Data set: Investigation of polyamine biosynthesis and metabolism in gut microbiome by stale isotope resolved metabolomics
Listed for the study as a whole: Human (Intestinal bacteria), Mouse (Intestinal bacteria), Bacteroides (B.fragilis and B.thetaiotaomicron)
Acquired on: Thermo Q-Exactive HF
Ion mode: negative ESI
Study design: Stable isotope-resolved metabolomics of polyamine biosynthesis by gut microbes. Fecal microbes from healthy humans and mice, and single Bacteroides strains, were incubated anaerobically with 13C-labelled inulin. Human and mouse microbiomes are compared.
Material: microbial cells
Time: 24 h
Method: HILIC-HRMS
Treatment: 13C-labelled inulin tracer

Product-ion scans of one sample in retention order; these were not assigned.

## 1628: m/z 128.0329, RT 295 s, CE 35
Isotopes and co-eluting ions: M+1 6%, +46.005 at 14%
82.027, 1; 85.027, 1; 128.033, 100

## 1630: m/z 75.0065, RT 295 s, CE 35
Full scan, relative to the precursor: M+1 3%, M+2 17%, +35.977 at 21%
57.991, 1; 59.965, 20; 72.186, 1; 72.991, 4; 75.007, 100

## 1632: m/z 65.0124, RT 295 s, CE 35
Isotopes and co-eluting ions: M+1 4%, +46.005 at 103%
63.991, 1; 64.005, 2; 65.012, 100

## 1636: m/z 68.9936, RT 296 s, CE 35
50.002, 1; 68.994, 100

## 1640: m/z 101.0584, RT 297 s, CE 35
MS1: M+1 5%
56.994, 11; 57.033, 1; 58.028, 1; 60.991, 6; 101.058, 100

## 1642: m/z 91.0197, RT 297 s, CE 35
59.012, 5; 59.965, 4; 74.989, 100; 75.960, 5; 91.020, 25

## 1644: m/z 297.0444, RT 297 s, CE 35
74.988, 3; 92.999, 3; 130.085, 4; 149.007, 92; 150.007, 6
164.055, 4; 223.026, 6; 264.982, 52; 265.983, 8; 281.013, 30
282.014, 5; 282.992, 10; 297.045, 100

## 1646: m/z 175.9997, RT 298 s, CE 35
58.028, 4; 59.012, 3; 60.034, 36; 61.018, 14; 70.028, 3
71.012, 10; 88.038, 100; 89.041, 4; 90.045, 4; 91.048, 5
96.991, 4; 98.022, 28; 114.017, 14; 114.045, 5; 115.001, 14
132.055, 26; 158.034, 5

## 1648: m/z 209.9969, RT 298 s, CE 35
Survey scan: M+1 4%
53.004, 11; 68.993, 100; 104.993, 20; 118.886, 15; 121.027, 29
126.160, 16; 130.085, 17; 136.954, 15; 166.052, 60; 166.991, 31

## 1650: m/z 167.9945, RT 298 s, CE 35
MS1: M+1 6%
68.994, 100; 69.997, 3

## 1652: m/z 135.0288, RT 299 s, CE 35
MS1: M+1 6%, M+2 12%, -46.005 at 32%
65.012, 2; 87.043, 2; 90.045, 1; 91.048, 6; 92.023, 52
93.026, 3; 118.011, 2; 135.029, 100

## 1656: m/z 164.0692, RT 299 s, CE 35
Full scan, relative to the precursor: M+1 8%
72.007, 33; 74.989, 6; 91.020, 4; 91.053, 3; 92.999, 3
121.027, 4; 147.043, 87; 148.046, 9; 149.007, 100; 164.069, 45

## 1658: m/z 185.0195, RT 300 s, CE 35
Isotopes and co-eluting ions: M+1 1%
78.957, 36; 110.983, 100; 113.070, 2; 141.064, 11; 152.993, 7
185.020, 32

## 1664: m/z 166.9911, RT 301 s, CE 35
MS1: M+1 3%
68.994, 100; 166.991, 6

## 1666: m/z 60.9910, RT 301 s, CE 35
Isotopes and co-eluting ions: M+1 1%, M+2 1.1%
60.991, 100

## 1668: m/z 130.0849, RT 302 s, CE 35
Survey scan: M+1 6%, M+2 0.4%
67.062, 1; 130.085, 100

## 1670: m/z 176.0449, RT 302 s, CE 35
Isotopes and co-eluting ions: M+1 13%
58.028, 4; 60.034, 37; 61.019, 17; 70.028, 3; 71.012, 8
88.038, 100; 89.042, 4; 90.045, 4; 91.048, 5; 96.991, 4
98.022, 19; 114.017, 15; 114.045, 5; 115.001, 13; 132.055, 33
158.034, 5; 176.045, 22

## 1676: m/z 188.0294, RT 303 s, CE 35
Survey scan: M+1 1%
59.012, 3; 78.957, 40; 88.038, 2; 102.054, 9; 110.983, 100
128.033, 9; 144.064, 3; 145.059, 6; 156.003, 7; 188.030, 38

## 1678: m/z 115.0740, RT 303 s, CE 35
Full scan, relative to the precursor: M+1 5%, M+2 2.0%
59.012, 1; 71.012, 19; 83.012, 25; 98.023, 1; 115.074, 100

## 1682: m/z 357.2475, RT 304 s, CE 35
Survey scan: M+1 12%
116.069, 40; 127.049, 4; 128.033, 3; 130.085, 100; 131.088, 5
144.112, 12; 145.096, 16; 146.043, 4; 185.164, 29; 198.159, 5
200.174, 5; 211.142, 3; 214.190, 4; 226.154, 15; 240.169, 9
313.258, 39; 314.262, 5; 357.248, 80

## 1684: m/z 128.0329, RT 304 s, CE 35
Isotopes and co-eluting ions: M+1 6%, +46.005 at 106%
71.012, 1; 74.090, 1; 82.028, 1; 83.012, 1; 83.048, 1
84.042, 1; 85.027, 2; 128.033, 100

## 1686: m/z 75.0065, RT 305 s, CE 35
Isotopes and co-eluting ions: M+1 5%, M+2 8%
57.991, 1; 59.965, 7; 72.991, 5; 75.007, 100

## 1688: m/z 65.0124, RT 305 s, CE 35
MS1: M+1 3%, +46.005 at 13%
64.005, 2; 65.012, 100

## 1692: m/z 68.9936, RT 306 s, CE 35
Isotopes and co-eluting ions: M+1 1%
50.002, 1; 57.920, 1; 63.011, 1; 68.994, 100

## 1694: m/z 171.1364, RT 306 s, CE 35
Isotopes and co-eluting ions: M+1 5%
78.957, 22; 96.958, 4; 127.049, 2; 127.074, 6; 128.032, 1
129.035, 1; 137.907, 1; 171.136, 100

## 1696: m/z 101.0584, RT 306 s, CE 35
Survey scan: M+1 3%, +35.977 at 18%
56.994, 11; 57.032, 1; 60.991, 4; 101.058, 100

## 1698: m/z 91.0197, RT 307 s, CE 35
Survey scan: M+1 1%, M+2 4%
59.012, 6; 59.965, 5; 74.989, 100; 75.960, 7; 75.988, 3
91.020, 37

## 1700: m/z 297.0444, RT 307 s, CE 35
74.988, 4; 89.040, 3; 92.999, 4; 130.085, 12; 149.007, 100
150.006, 6; 223.025, 6; 264.982, 54; 265.983, 10; 281.013, 30
282.014, 5; 282.991, 10; 297.044, 92

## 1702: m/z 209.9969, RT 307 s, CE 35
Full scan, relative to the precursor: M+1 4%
68.994, 100; 114.054, 15; 121.027, 26; 154.953, 14; 166.052, 69
166.991, 55; 170.985, 15

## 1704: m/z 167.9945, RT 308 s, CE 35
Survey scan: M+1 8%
68.994, 100; 69.997, 3

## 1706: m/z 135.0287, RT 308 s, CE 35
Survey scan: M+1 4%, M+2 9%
65.012, 2; 91.048, 4; 92.023, 55; 93.026, 3; 135.029, 100

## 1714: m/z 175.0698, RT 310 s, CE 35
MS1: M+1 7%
58.028, 4; 60.035, 29; 61.019, 12; 70.027, 4; 71.012, 7
88.038, 100; 96.991, 4; 98.022, 8; 114.017, 16; 114.045, 6
115.001, 15; 130.049, 3; 132.055, 22; 145.059, 9; 158.034, 5

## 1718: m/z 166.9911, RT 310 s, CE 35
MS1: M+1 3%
68.994, 100; 166.991, 6

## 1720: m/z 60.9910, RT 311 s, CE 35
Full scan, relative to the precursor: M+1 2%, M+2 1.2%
60.991, 100

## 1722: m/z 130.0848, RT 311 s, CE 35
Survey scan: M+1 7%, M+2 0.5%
58.916, 1; 130.085, 100

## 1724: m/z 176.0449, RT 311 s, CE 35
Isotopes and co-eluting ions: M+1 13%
58.028, 3; 60.035, 38; 61.018, 14; 71.012, 7; 88.038, 100
89.041, 5; 90.045, 4; 91.048, 5; 96.991, 4; 98.022, 7
114.017, 14; 114.045, 5; 115.001, 13; 132.055, 25; 145.060, 5
158.034, 7; 176.045, 23

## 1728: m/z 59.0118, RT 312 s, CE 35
57.974, 1; 59.012, 100

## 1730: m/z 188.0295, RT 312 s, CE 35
58.028, 4; 59.012, 7; 78.957, 40; 100.074, 6; 102.054, 25
103.049, 3; 110.983, 100; 125.095, 4; 128.033, 21; 144.064, 6
145.059, 10; 145.096, 4; 146.044, 3; 156.003, 6; 170.044, 5
188.030, 31

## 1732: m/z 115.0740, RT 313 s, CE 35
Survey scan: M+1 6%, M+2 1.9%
59.012, 1; 59.983, 1; 71.012, 16; 71.048, 1; 72.043, 6
83.012, 23; 98.022, 8; 115.074, 100

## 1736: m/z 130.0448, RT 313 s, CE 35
130.085, 100

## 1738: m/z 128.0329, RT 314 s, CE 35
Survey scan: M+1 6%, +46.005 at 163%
80.990, 3; 85.028, 3; 128.033, 100

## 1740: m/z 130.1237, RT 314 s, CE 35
84.079, 100

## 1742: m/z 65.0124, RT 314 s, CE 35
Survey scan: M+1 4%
63.991, 1; 64.005, 2; 65.012, 100

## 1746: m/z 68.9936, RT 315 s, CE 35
50.002, 1; 68.994, 100

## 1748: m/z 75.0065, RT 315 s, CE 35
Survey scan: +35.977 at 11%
57.991, 1; 59.965, 12; 71.989, 1; 72.991, 5; 73.027, 1
75.007, 100

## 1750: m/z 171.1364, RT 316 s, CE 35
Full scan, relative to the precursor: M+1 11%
75.891, 1; 78.957, 26; 82.028, 2; 96.958, 7; 96.967, 2
99.054, 4; 109.038, 1; 114.054, 1; 116.835, 1; 127.049, 11
127.074, 8; 127.084, 1; 128.033, 5; 130.085, 5; 140.909, 1
171.137, 100

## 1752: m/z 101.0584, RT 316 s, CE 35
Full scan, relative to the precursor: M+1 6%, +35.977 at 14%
56.994, 11; 57.032, 1; 60.991, 5; 101.058, 100

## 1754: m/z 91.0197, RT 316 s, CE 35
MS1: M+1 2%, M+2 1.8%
59.965, 6; 74.989, 100; 75.960, 8; 75.988, 4; 91.020, 33

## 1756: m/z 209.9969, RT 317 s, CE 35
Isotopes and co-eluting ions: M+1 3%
57.077, 14; 58.999, 16; 60.914, 15; 63.984, 14; 68.994, 100
71.960, 15; 130.085, 21; 166.052, 87; 166.992, 67

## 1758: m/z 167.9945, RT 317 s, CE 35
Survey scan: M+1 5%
68.994, 100; 69.997, 3

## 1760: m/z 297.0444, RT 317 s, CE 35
92.999, 3; 130.085, 34; 149.007, 100; 150.007, 7; 223.026, 6
264.982, 54; 265.982, 12; 281.013, 29; 282.014, 6; 282.992, 8
297.045, 88

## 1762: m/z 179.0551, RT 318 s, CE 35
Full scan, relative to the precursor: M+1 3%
59.012, 4; 60.034, 50; 61.019, 18; 73.018, 4; 73.027, 5
74.022, 6; 89.022, 8; 90.045, 55; 91.048, 100; 117.027, 18
117.055, 7; 118.011, 18; 134.062, 24; 135.065, 11; 148.070, 4
149.073, 4; 161.044, 12; 179.055, 45

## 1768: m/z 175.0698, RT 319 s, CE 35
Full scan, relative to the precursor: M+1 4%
58.028, 4; 59.012, 2; 60.034, 27; 61.019, 13; 71.012, 6
88.038, 100; 96.991, 4; 114.017, 15; 114.045, 4; 115.001, 15
130.049, 2; 132.055, 19; 145.059, 11; 158.034, 4

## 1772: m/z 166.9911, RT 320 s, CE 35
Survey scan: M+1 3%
68.994, 100; 166.991, 6

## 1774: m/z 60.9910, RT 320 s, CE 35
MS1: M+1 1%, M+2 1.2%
60.991, 100

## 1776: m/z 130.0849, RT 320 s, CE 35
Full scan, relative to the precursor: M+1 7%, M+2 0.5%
130.085, 100

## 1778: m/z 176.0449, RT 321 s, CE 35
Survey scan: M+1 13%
58.028, 3; 60.035, 34; 61.019, 15; 71.012, 6; 88.038, 100
89.041, 4; 90.045, 5; 91.048, 5; 96.991, 4; 114.017, 17
114.045, 7; 115.001, 14; 132.055, 26; 145.059, 6; 158.035, 5
176.045, 23

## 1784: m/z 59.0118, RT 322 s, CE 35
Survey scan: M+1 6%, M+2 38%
57.974, 1; 59.012, 100

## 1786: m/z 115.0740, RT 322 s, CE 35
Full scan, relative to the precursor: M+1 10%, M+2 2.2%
59.983, 2; 65.926, 2; 71.012, 15; 72.043, 24; 83.012, 20
98.022, 33; 99.006, 2; 101.005, 2; 115.074, 100

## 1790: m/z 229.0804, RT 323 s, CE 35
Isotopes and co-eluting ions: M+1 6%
59.012, 5; 71.012, 14; 73.039, 4; 78.957, 3; 83.023, 19
84.007, 3; 98.059, 5; 99.018, 7; 110.010, 4; 113.033, 9
114.053, 3; 125.033, 31; 130.085, 3; 141.064, 60; 142.068, 4
167.044, 6; 185.054, 100; 186.058, 7

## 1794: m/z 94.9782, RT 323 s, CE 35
76.968, 71; 77.968, 3; 94.978, 100

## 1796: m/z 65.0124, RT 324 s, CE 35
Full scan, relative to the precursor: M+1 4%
64.005, 2; 65.012, 100

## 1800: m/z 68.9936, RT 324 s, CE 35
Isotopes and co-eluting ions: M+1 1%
50.002, 1; 68.994, 100

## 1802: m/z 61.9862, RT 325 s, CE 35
50.847, 2; 53.433, 2; 55.895, 2; 61.986, 100

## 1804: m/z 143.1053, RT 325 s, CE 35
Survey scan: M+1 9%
59.012, 1; 72.007, 3; 79.955, 1; 82.028, 5; 83.012, 1
83.048, 1; 99.043, 4; 99.923, 1; 100.020, 1; 100.923, 1
102.054, 1; 113.033, 1; 126.017, 1; 143.105, 100

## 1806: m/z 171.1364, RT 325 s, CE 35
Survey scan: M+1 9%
78.957, 33; 96.958, 4; 96.967, 3; 97.038, 1; 99.054, 6
109.038, 1; 114.054, 6; 125.033, 1; 127.049, 12; 127.074, 7
128.033, 4; 128.052, 1; 130.085, 1; 143.044, 2; 171.137, 100

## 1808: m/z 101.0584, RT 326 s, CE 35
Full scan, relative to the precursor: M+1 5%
56.994, 9; 60.991, 4; 73.027, 1; 101.058, 100

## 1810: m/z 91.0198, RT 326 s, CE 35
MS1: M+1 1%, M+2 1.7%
59.965, 5; 74.989, 100; 75.960, 6; 75.988, 4; 91.020, 33

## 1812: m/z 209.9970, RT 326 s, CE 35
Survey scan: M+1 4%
68.994, 100; 104.993, 12; 121.027, 34; 130.085, 43; 134.054, 36
135.057, 13; 147.837, 10; 148.050, 8; 151.010, 9; 166.052, 59
166.992, 34

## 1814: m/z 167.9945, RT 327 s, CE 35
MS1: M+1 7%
68.994, 100; 69.997, 3

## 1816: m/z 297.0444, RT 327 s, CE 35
74.988, 4; 92.999, 4; 130.085, 8; 149.007, 100; 150.007, 6
164.055, 5; 223.026, 5; 264.982, 56; 265.983, 10; 281.014, 29
282.015, 5; 282.993, 9; 283.993, 2; 297.045, 96

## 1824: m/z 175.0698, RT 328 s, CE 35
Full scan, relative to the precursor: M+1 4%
58.028, 4; 60.035, 26; 61.019, 15; 70.028, 2; 71.012, 7
88.038, 100; 96.991, 4; 98.022, 2; 114.017, 20; 114.045, 6
115.001, 16; 130.048, 2; 132.055, 26; 145.059, 11; 158.034, 7
175.070, 2

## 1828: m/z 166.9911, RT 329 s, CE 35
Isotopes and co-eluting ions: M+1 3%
68.994, 100; 166.991, 7

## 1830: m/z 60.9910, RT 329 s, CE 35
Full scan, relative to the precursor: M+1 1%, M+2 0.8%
60.991, 100
